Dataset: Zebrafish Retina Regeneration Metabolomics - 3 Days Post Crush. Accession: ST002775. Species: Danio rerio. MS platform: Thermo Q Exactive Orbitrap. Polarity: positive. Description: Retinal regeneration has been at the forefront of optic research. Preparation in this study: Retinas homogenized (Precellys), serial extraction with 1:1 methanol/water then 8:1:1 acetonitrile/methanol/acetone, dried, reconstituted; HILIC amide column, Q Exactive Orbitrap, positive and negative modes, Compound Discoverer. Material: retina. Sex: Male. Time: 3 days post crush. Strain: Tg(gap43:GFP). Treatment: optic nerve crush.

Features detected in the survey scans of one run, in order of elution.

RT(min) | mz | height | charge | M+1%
7.43 | 290.134 | 1.9e5 | - | -
7.43 | 337.127 | 1.6e5 | - | -
7.44 | 249.108 | 2.2e6 | 1 | 10
7.44 | 308.091 | 1.9e6 | 1 | 13
7.44 | 304.150 | 1.3e6 | 1 | 11
7.44 | 235.092 | 7.4e5 | - | -
7.44 | 304.066 | 3.5e5 | - | -
7.44 | 126.103 | 2.9e5 | - | -
7.44 | 278.153 | 1.6e5 | - | -
7.44 | 848.227 | 1.5e5 | - | -
7.46 | 276.119 | 2.4e6 | 1 | 10
7.46 | 145.050 | 2.0e6 | 1 | 7
7.46 | 243.091 | 1.6e6 | - | -
7.46 | 198.124 | 1.2e6 | 1 | 8
7.46 | 303.119 | 1.1e6 | - | -
7.46 | 255.145 | 6.3e5 | - | -
7.46 | 246.181 | 5.4e5 | - | -
7.46 | 120.066 | 3.5e5 | - | -
7.46 | 652.229 | 3.0e5 | 1 | 34
7.46 | 204.087 | 2.4e5 | - | -
7.46 | 219.170 | 2.1e5 | - | -
7.46 | 168.066 | 2.0e5 | - | -
7.46 | 289.092 | 1.8e5 | - | -
7.46 | 504.192 | 1.6e5 | - | -
7.48 | 85.029 | 2.6e6 | 1 | 4
7.48 | 127.039 | 2.4e6 | 1 | 6
7.48 | 97.029 | 2.2e6 | 1 | 7
7.48 | 274.187 | 1.9e6 | 1 | 13
7.48 | 550.234 | 1.7e6 | 1 | 24
7.48 | 109.029 | 1.6e6 | 1 | 8
7.48 | 487.166 | 1.5e6 | 1 | 19
7.48 | 638.214 | 9.5e5 | 1 | 28
7.48 | 274.092 | 9.2e5 | 1 | 13
7.48 | 163.060 | 7.3e5 | - | -
7.48 | 342.139 | 3.5e5 | - | -
7.48 | 102.055 | 3.3e5 | - | -
7.48 | 543.132 | 3.1e5 | 1 | 19
7.48 | 190.082 | 3.1e5 | - | -
7.48 | 248.088 | 2.3e5 | - | -
7.48 | 207.098 | 1.8e5 | - | -
7.48 | 282.118 | 1.7e5 | - | -
7.48 | 173.056 | 1.7e5 | - | -
7.48 | 162.076 | 1.6e5 | - | -
7.48 | 81.034 | 1.5e5 | - | -
7.50 | 406.145 | 1.5e6 | 1 | 17
7.50 | 320.110 | 1.3e6 | - | -
7.50 | 292.102 | 8.4e5 | 1 | 12
7.50 | 113.000 | 8.1e5 | - | -
7.50 | 868.234 | 6.3e5 | 1 | 27
7.50 | 408.090 | 5.8e5 | - | -
7.50 | 274.212 | 4.6e5 | - | -
7.50 | 259.129 | 3.8e5 | - | -
7.50 | 106.087 | 1.8e5 | - | -
7.51 | 205.082 | 3.0e6 | 1 | 8
7.51 | 310.113 | 2.2e6 | 1 | 13
7.51 | 152.057 | 2.0e6 | 1 | 6
7.51 | 188.176 | 1.7e6 | 1 | 10
7.51 | 261.119 | 1.1e6 | - | -
7.51 | 297.034 | 8.0e5 | - | -
7.51 | 890.216 | 3.3e5 | - | -
7.51 | 122.081 | 2.4e5 | - | -
7.53 | 322.077 | 2.8e6 | 1 | 13
7.53 | 367.135 | 1.2e6 | 1 | 15
7.53 | 727.123 | 6.3e5 | 1 | 26
7.53 | 355.171 | 3.6e5 | 1 | 16
7.53 | 306.095 | 2.2e5 | - | -
7.53 | 365.062 | 2.2e5 | - | -
7.55 | 203.139 | 3.5e6 | 1 | 11
7.55 | 159.149 | 1.7e6 | 1 | 8
7.55 | 306.129 | 1.2e6 | 1 | 13
7.55 | 220.093 | 4.8e5 | - | -
7.55 | 749.105 | 3.3e5 | 1 | 22
7.57 | 386.047 | 2.3e6 | 1 | 11
7.57 | 175.144 | 8.1e5 | 1 | 9
7.57 | 302.135 | 6.3e5 | - | -
7.57 | 255.101 | 5.0e5 | - | -
7.57 | 408.029 | 2.0e5 | - | -
7.57 | 211.177 | 1.8e5 | - | -
7.57 | 268.102 | 1.7e5 | - | -
7.57 | 231.098 | 1.7e5 | - | -
7.57 | 360.033 | 1.5e5 | - | -
7.58 | 156.077 | 2.5e6 | - | -
7.58 | 344.059 | 1.6e6 | 1 | 12
7.58 | 332.095 | 1.2e6 | 1 | 13
7.58 | 116.034 | 9.6e5 | - | -
7.58 | 88.040 | 9.2e5 | - | -
7.58 | 74.024 | 3.7e5 | - | -
7.58 | 506.006 | 3.5e5 | - | -
7.58 | 316.133 | 2.1e5 | - | -
7.58 | 334.106 | 1.8e5 | - | -
7.58 | 292.114 | 1.5e5 | - | -
7.60 | 262.103 | 7.2e5 | - | -
7.60 | 244.092 | 3.1e5 | - | -
7.62 | 153.113 | 2.3e6 | 1 | 8
7.62 | 142.948 | 1.0e6 | - | -
7.62 | 263.087 | 3.6e5 | - | -
7.62 | 262.907 | 3.6e5 | - | -
7.62 | 370.839 | 1.7e5 | - | -
7.64 | 129.139 | 1.2e6 | 1 | 8
7.64 | 320.091 | 4.6e5 | - | -
7.67 | 156.077 | 3.4e6 | - | -
7.67 | 72.081 | 2.5e6 | 1 | 5
7.67 | 89.108 | 2.0e6 | 1 | 4
7.67 | 283.019 | 1.7e6 | 1 | 8
7.67 | 260.053 | 9.0e5 | - | -
7.67 | 242.115 | 5.5e5 | - | -
7.67 | 305.001 | 4.8e5 | - | -
7.67 | 394.074 | 3.2e5 | - | -
7.67 | 282.035 | 2.7e5 | - | -
7.67 | 315.149 | 2.7e5 | - | -
7.67 | 228.171 | 2.1e5 | - | -
7.67 | 646.077 | 1.9e5 | - | -
7.67 | 157.061 | 1.9e5 | - | -
7.67 | 191.066 | 1.7e5 | - | -
7.67 | 346.041 | 1.7e5 | - | -
7.69 | 276.119 | 1.0e6 | 1 | 11
7.69 | 189.135 | 9.6e5 | 1 | 9
7.69 | 543.048 | 2.5e5 | - | -
7.71 | 181.134 | 1.9e6 | 1 | 5
7.71 | 121.088 | 1.6e6 | - | -
7.71 | 129.102 | 9.5e5 | - | -
7.71 | 150.128 | 4.7e5 | - | -
7.71 | 175.114 | 4.7e5 | - | -
7.71 | 180.087 | 4.0e5 | 1 | 14
7.71 | 70.066 | 2.3e5 | - | -
7.71 | 336.140 | 2.1e5 | - | -
7.71 | 188.139 | 2.0e5 | - | -
7.71 | 112.051 | 1.8e5 | - | -
7.71 | 175.113 | 1.8e5 | - | -
7.72 | 261.037 | 1.7e6 | 1 | 8
7.72 | 276.192 | 9.6e5 | 1 | 15
7.72 | 116.011 | 4.0e5 | - | -
7.72 | 278.063 | 3.9e5 | - | -
7.72 | 186.160 | 2.5e5 | - | -
7.72 | 179.085 | 2.5e5 | - | -
7.72 | 544.197 | 2.1e5 | - | -
7.74 | 98.985 | 1.7e6 | - | -
7.74 | 135.114 | 1.5e6 | - | -
7.74 | 164.113 | 1.5e6 | - | -
7.74 | 203.121 | 1.4e6 | - | -
7.74 | 74.079 | 1.2e6 | - | -
7.74 | 176.116 | 1.2e6 | - | -
7.74 | 463.150 | 8.6e5 | - | -
7.74 | 179.132 | 6.1e5 | - | -
7.74 | 163.128 | 4.4e5 | - | -
7.74 | 158.092 | 4.4e5 | - | -
7.74 | 361.271 | 4.4e5 | - | -
7.74 | 246.181 | 4.1e5 | - | -
7.74 | 197.101 | 3.3e5 | - | -
7.74 | 355.250 | 2.7e5 | - | -
7.74 | 364.205 | 2.6e5 | - | -
7.74 | 76.031 | 2.2e5 | - | -
7.74 | 621.300 | 2.2e5 | - | -
7.74 | 283.176 | 1.8e5 | - | -
7.76 | 79.022 | 1.1e6 | - | -
7.76 | 219.005 | 8.7e5 | 1 | 8
7.76 | 182.145 | 7.9e5 | - | -
7.76 | 273.037 | 3.0e5 | - | -
7.76 | 383.253 | 2.4e5 | - | -
7.76 | 139.039 | 1.6e5 | - | -
7.76 | 117.104 | 1.6e5 | - | -
7.77 | 181.142 | 9.8e5 | - | -
7.77 | 324.059 | 6.0e5 | - | -
7.77 | 175.123 | 3.9e5 | - | -
7.77 | 130.098 | 3.3e5 | - | -
7.77 | 75.071 | 2.2e5 | - | -
7.77 | 338.030 | 2.1e5 | - | -
7.77 | 457.130 | 1.9e5 | - | -
7.77 | 181.124 | 1.8e5 | - | -
7.77 | 437.133 | 1.7e5 | - | -
7.79 | 126.091 | 2.3e6 | 1 | 8
7.79 | 143.118 | 2.3e6 | 1 | 7
7.79 | 237.016 | 5.7e5 | - | -
7.79 | 313.029 | 3.1e5 | - | -
7.79 | 212.139 | 2.9e5 | - | -
7.79 | 181.122 | 2.0e5 | - | -
7.79 | 181.155 | 1.9e5 | - | -
7.79 | 181.166 | 1.5e5 | - | -
7.81 | 301.098 | 2.3e5 | - | -
7.81 | 175.125 | 1.5e5 | - | -
7.83 | 181.135 | 1.7e6 | - | -
7.83 | 187.144 | 1.6e6 | 1 | 10
7.84 | 257.124 | 1.7e6 | 1 | 11
7.86 | 387.719 | 6.4e5 | 2 | 39
7.86 | 175.116 | 3.3e5 | - | -
7.86 | 333.035 | 2.4e5 | - | -
7.86 | 183.110 | 1.6e5 | - | -
7.88 | 121.966 | 2.9e5 | - | -
7.88 | 291.907 | 2.1e5 | - | -
7.90 | 218.150 | 1.5e6 | 1 | 12
7.90 | 144.982 | 1.3e6 | - | -
7.90 | 412.933 | 1.7e5 | - | -
7.90 | 234.956 | 1.6e5 | - | -
7.91 | 260.197 | 1.2e6 | 1 | 14
7.91 | 335.073 | 6.2e5 | - | -
7.91 | 258.091 | 5.1e5 | 1 | 19
7.91 | 181.115 | 1.7e5 | - | -
7.93 | 122.097 | 3.2e6 | - | -
7.93 | 169.095 | 8.9e5 | - | -
7.93 | 299.009 | 3.4e5 | - | -
